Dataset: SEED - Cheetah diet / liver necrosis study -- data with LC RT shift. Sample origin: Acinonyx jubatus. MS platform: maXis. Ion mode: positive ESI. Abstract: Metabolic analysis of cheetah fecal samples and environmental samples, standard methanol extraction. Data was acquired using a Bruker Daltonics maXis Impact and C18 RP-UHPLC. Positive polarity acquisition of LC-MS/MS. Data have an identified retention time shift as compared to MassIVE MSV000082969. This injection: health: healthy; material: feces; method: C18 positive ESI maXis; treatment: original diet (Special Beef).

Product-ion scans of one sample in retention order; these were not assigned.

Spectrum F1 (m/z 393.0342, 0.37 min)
strong (>30%): 156.981 174.992 193.002
medium (5-30%): 138.970 275.007 293.018
weak (<5%): 110.975 128.986 157.985 175.995 211.012 256.996 276.010

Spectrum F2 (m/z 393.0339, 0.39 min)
strong (>30%): 156.981 174.991 193.002
medium (5-30%): 110.975 138.970 275.007 293.018
weak (<5%): 128.986 157.984 175.995 194.006 211.012 256.997

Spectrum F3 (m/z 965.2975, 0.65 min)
strong (>30%): 965.299
medium (5-30%): 133.046 247.080 265.095 266.098 267.102
weak (<5%): 211.061 229.068 397.135

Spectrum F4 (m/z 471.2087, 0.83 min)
strong (>30%): 195.077 223.071
medium (5-30%): 132.065 196.078 224.074 232.145 294.148 322.143
weak (<5%): 173.089 179.082 213.086 323.135

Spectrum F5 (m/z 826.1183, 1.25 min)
strong (>30%): 188.071 622.030
medium (5-30%): 205.097 623.032
weak (<5%): 146.060 189.073 540.015 624.041

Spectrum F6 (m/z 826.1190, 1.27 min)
strong (>30%): 188.071 622.029
medium (5-30%): 205.097 623.034
weak (<5%): 146.057 189.074 624.038

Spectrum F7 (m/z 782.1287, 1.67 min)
strong (>30%): 144.081
medium (5-30%): 145.084 161.108 622.029
weak (<5%): 162.109 623.032

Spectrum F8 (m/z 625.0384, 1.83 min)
strong (>30%): 622.029
medium (5-30%): 540.005 623.032
weak (<5%): 393.970 455.988 475.994 477.990 558.017

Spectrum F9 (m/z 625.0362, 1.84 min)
strong (>30%): 622.029
medium (5-30%): 540.006 623.032
weak (<5%): 393.971 475.993 477.991 558.018

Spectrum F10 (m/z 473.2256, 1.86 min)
strong (>30%): 195.077 223.071
medium (5-30%): 116.071 120.043 179.079 196.078 224.074 232.146 294.149 295.149
weak (<5%): 197.084 213.090 322.137

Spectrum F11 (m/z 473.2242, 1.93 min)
strong (>30%): 195.075 223.071
medium (5-30%): 116.071 196.081 213.086 224.074 232.143 294.144 322.136
weak (<5%): 323.143

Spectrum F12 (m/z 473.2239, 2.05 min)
strong (>30%): 195.076 223.071
medium (5-30%): 116.070 224.074 294.143 322.143
weak (<5%): 70.068

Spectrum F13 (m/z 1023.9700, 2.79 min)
strong (>30%): 408.176
medium (5-30%): 204.087 295.131 409.180 495.211 751.448 838.473 861.414 861.918 862.417 862.924 884.367 885.373 942.443 942.941 943.441 943.943 1023.973
weak (<5%): 126.054 129.102 138.057 168.067 199.113 215.102 296.131 343.198 366.142 408.117 410.185 410.249 459.181 496.212 496.279 652.340 863.431

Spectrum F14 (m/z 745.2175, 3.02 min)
strong (>30%): 745.218
medium (5-30%): 173.093 177.054
weak (<5%): 97.029 102.054 116.070 126.053 128.068 129.063 129.104 143.081 177.106 178.059 186.080 187.108 189.087 197.134 199.108 212.107 230.114 270.135 286.165 309.096 310.101 329.181 377.157 613.172 614.187 615.238 622.018 629.140 685.196 727.204 742.208 743.357

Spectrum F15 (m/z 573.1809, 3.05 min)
strong (>30%): 177.054
medium (5-30%): 70.065 86.096 116.071 129.102 145.029 173.093 178.059 201.125 309.096
weak (<5%): 72.079 84.043 97.028 120.081 127.087 133.048 162.092 171.111 173.130 174.090 181.093 185.163 187.108 189.092 213.155 219.057 229.120 230.117 232.152 243.131 247.106 287.135 341.152 344.175 346.127 387.182

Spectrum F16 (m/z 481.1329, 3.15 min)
strong (>30%): 481.132
medium (5-30%): 70.065 86.096 116.071 120.081 129.100 143.120 145.028 155.085 173.092 173.129 177.057 247.110 331.080 478.268
weak (<5%): 119.086 126.023 153.100 159.091 174.129 177.130 178.059 182.083 183.146 217.128 229.129 263.139 276.148 464.249

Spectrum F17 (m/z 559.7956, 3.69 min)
strong (>30%): 120.080 175.119 177.103 205.097 414.235 486.337
medium (5-30%): 70.067 86.094 116.072 136.075 157.097 167.081 171.118 177.057 178.106 180.105 183.146 185.091 185.164 187.108 187.142 199.108 199.181 227.105 245.077 274.186 342.132 344.149 370.249 387.271 388.274 413.209 414.740 415.245 441.189 458.255

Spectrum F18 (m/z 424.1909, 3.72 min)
strong (>30%): 180.102
medium (5-30%): 124.075 181.105 303.169
weak (<5%): 120.081 304.175

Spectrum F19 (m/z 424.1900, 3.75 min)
strong (>30%): 180.102
medium (5-30%): 124.076 181.106 303.169

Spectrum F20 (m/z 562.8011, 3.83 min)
strong (>30%): 215.138
medium (5-30%): 70.064 127.051 172.071 177.053 183.150 214.120 216.142 241.091
weak (<5%): 86.095 141.103 151.039 155.047 157.064 169.134 186.122 201.122 211.112 211.147 217.080 259.102 316.150 343.124 343.160 352.117 370.136 382.208 425.278 442.191 462.273 469.201 485.153 485.203 487.205 496.229 503.153

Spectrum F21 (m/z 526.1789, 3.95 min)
strong (>30%): 485.154 503.164 504.165
medium (5-30%): 148.002 180.042 180.101 215.141 229.152 243.137 271.058 309.006 324.988 342.996 356.970 359.015 360.995 369.169 379.044 387.185 393.197 405.187 406.203 406.971 407.178 411.208 424.984 443.001 467.124 473.145 486.154 487.172 492.137 505.168 521.170 522.174 523.186

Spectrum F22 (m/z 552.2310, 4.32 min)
strong (>30%): 552.231
medium (5-30%): 148.004 355.265 411.252 500.245 518.252 534.222 536.263
weak (<5%): 126.021 151.117 159.115 180.036 180.101 196.025 199.146 227.142 253.196 255.203 271.210 335.239 343.162 373.272 412.259 429.257 447.262 460.249 478.265 479.269 480.269 482.239 496.268 501.237 515.308 516.206 535.235 537.270

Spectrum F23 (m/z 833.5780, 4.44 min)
strong (>30%): 353.248 371.257 373.273
medium (5-30%): 245.151 337.257 354.250 355.263 356.270 369.246 372.262 374.276 389.266 431.276
weak (<5%): 86.098 157.100 215.137 227.178 235.165 243.148 247.174 317.230 333.221 335.236 351.233 357.269 370.245 387.257 391.290 405.264 410.196 423.269 512.351

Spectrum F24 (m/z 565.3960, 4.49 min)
strong (>30%): 565.394
medium (5-30%): 175.118 337.251 442.314 563.324
weak (<5%): 145.101 148.005 158.096 258.108 301.180 319.236 353.249 408.185 464.285 494.338 547.402 562.349

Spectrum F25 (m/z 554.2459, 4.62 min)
strong (>30%): 554.246
medium (5-30%): 536.236
weak (<5%): 148.004 395.260 484.246 500.215 502.259 518.225 519.231 520.228 537.241 538.238 538.273

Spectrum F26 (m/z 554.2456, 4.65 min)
strong (>30%): 554.246
medium (5-30%): 536.237
weak (<5%): 126.020 148.003 211.112 229.157 285.118 337.255 353.245 395.260 398.200 413.265 414.274 430.241 463.237 484.248 500.219 501.215 502.263 518.227 519.234 520.276 533.368 537.240 538.239 538.279 551.349 551.406 552.228 552.273 552.355

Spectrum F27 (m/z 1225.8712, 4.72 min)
strong (>30%): 355.264 373.275
medium (5-30%): 356.267 374.278 391.285 392.288 799.572 817.583
weak (<5%): 337.254 357.270 375.281 800.576 818.586

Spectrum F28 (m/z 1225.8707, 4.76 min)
strong (>30%): 355.264 373.273
medium (5-30%): 169.048 353.235 356.264 371.262 373.233 374.277 375.289 389.275 391.282 407.283 412.137 429.264 431.274 447.273 816.401 817.583 818.413

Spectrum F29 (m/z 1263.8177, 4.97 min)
strong (>30%): 855.531 856.532
medium (5-30%): 857.536
weak (<5%): 453.259 853.511 858.539

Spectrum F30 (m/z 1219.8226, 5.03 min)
strong (>30%): 353.248 371.259 389.270
medium (5-30%): 271.170 335.238 354.252 372.262 390.273 407.280 795.541 813.551 814.555
weak (<5%): 245.154 336.241 355.257 373.269 391.276 408.283 796.545 815.558

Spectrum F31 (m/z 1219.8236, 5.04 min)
strong (>30%): 353.248 371.259 389.269 407.280
medium (5-30%): 271.170 335.238 354.252 372.262 390.273 408.284 813.551 814.555
weak (<5%): 245.154 336.241 355.257 373.269 391.276 795.542 796.544 815.558

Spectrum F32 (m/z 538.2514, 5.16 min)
strong (>30%): 538.251
medium (5-30%): 502.231 520.243 521.245
weak (<5%): 105.070 109.027 147.123 159.116 199.148 211.149 239.179 277.144 339.235 355.257 356.266 395.290 502.292 502.340 503.241 504.236 506.221 522.256 524.274 535.343 536.313 536.351

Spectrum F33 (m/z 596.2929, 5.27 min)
strong (>30%): 596.294
medium (5-30%): 138.055 186.075 204.086 578.284 579.288 594.278
weak (<5%): 84.043 126.055 139.061 144.064 147.115 148.003 168.064 180.106 188.070 205.094 299.135 319.240 337.252 395.227 542.259 560.278 561.279 576.261 577.270 578.225 593.309

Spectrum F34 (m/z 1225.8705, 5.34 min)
strong (>30%): 355.264 373.275 374.278 817.583
medium (5-30%): 356.267 391.285 799.573 800.576 818.586 819.589
weak (<5%): 337.253 357.270 375.281 392.288 781.562

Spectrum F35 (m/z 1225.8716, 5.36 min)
strong (>30%): 355.264 373.275 374.278 817.584
medium (5-30%): 356.267 391.285 799.573 800.577 818.587
weak (<5%): 337.253 357.270 375.281 392.288 781.562 819.590

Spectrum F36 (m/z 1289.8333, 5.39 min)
strong (>30%): 355.264 373.274
medium (5-30%): 356.267 357.278 374.278 391.286 799.573 817.583 818.586
weak (<5%): 375.282 431.277 800.576 801.585 819.589

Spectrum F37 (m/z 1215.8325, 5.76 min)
strong (>30%): 821.524 823.540 824.543
medium (5-30%): 822.527 825.545
weak (<5%): 826.548 827.534

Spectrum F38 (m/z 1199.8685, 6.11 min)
strong (>30%): 415.283
medium (5-30%): 416.286 433.293 807.575 808.579
weak (<5%): 417.290 434.297 809.582

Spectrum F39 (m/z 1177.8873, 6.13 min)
strong (>30%): 357.279 358.283 375.290
medium (5-30%): 339.269 359.286 376.293 767.583 785.594 786.597
weak (<5%): 195.138 215.179 243.211 321.258 340.272 357.817 393.300 768.586 787.600

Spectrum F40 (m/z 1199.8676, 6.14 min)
strong (>30%): 415.283
medium (5-30%): 413.267 416.286 433.293 807.575 808.579
weak (<5%): 417.289 434.297 809.582
